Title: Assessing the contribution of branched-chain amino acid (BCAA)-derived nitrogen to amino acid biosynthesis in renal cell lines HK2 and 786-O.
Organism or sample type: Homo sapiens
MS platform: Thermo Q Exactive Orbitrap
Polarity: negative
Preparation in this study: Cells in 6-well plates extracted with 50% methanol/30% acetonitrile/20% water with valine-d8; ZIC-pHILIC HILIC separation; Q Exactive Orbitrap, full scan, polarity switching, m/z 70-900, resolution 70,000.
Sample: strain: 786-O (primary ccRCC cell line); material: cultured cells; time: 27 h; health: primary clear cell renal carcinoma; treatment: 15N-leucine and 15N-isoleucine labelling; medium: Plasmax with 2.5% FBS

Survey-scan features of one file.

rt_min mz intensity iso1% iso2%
5.14 94.030 6.4e4 - -
5.14 133.087 5.7e4 - -
5.16 436.992 1.5e5 - -
5.16 476.985 8.6e4 - -
5.18 180.033 9.3e4 - -
5.18 203.073 6.1e4 - -
5.18 183.015 6.1e4 - -
5.20 542.956 6.1e4 - -
5.22 96.977 2.5e5 - -
5.24 103.999 4.6e5 - -
5.26 116.928 5.1e5 - -
5.28 78.919 1.5e5 - -
5.30 117.068 1.0e5 - -
5.33 313.930 2.4e5 - -
5.35 146.965 5.0e5 - -
5.35 170.996 3.6e5 - -
5.35 80.917 3.3e5 - -
5.35 94.993 6.2e4 - -
5.37 156.943 8.9e4 - -
5.37 192.911 5.3e4 - -
5.39 173.957 4.1e5 - -
5.39 78.919 3.8e5 - -
5.39 105.019 1.7e5 - -
5.39 219.143 4.9e4 - -
5.41 116.928 5.3e5 - -
5.41 103.999 4.0e5 - -
5.41 95.980 3.5e5 - -
5.41 188.939 1.7e5 - -
5.41 160.849 1.0e5 - -
5.41 128.010 5.9e4 - -
5.41 219.210 4.8e4 - -
5.43 96.977 2.4e5 - -
5.43 158.851 7.0e4 - -
5.43 153.092 4.6e4 - -
5.46 76.970 2.4e5 - -
5.46 117.068 2.1e5 - -
5.46 400.867 9.8e4 - -
5.48 268.739 5.4e4 - -
5.48 222.914 5.3e4 - -
5.50 80.917 7.0e5 - -
5.50 85.029 3.2e5 - -
5.50 334.896 1.6e5 - -
5.50 223.028 6.9e4 - -
5.52 167.851 8.1e5 - -
5.52 222.764 4.5e5 - -
5.52 224.762 3.3e5 - -
5.52 93.019 1.1e5 - -
5.52 243.061 9.8e4 - -
5.52 312.914 8.6e4 - -
5.52 146.082 8.1e4 - -
5.52 134.973 4.9e4 - -
5.54 140.919 5.4e5 - -
5.54 249.781 1.9e5 - -
5.54 300.008 1.4e5 - -
5.54 256.784 1.3e5 - -
5.54 226.760 8.8e4 - -
5.56 254.881 8.2e5 - -
5.56 171.847 3.7e5 - -
5.56 330.861 3.2e5 18 -
5.56 251.779 1.1e5 - -
5.56 247.783 1.0e5 - -
5.56 253.883 8.8e4 - -
5.56 410.836 5.9e4 - -
5.58 252.883 8.6e5 - -
5.58 167.851 8.5e5 - -
5.58 78.919 7.0e5 - -
5.58 129.092 6.0e5 - -
5.58 142.917 5.2e5 - -
5.58 332.859 3.8e5 15 11
5.58 220.766 2.0e5 - -
5.58 266.740 6.2e4 - -
5.58 408.838 5.7e4 - -
5.58 272.921 4.8e4 - -
5.58 312.850 4.7e4 - -
5.61 122.967 1.3e5 - -
5.61 260.780 1.3e5 - -
5.61 256.878 7.0e4 - -
5.63 258.781 2.4e5 - -
5.63 260.980 8.9e4 - -
5.63 180.826 6.0e4 - -
5.65 80.917 8.2e5 - -
5.65 142.917 4.8e5 - -
5.65 302.006 1.4e5 - -
5.65 182.824 1.3e5 - -
5.65 255.881 9.6e4 - -
5.65 258.981 8.1e4 - -
5.65 200.053 5.3e4 - -
5.67 129.092 6.0e5 - -
5.67 140.919 4.7e5 - -
5.67 184.822 7.0e4 - -
5.69 103.999 3.6e5 - -
5.69 117.068 3.2e5 - -
5.69 76.970 2.4e5 - -
5.69 267.747 7.6e4 - -
5.69 269.745 6.6e4 - -
5.69 220.007 5.7e4 - -
5.69 314.848 5.0e4 - -
5.71 80.917 7.7e5 - -
5.71 135.030 7.7e5 - -
5.71 163.896 3.2e5 - -
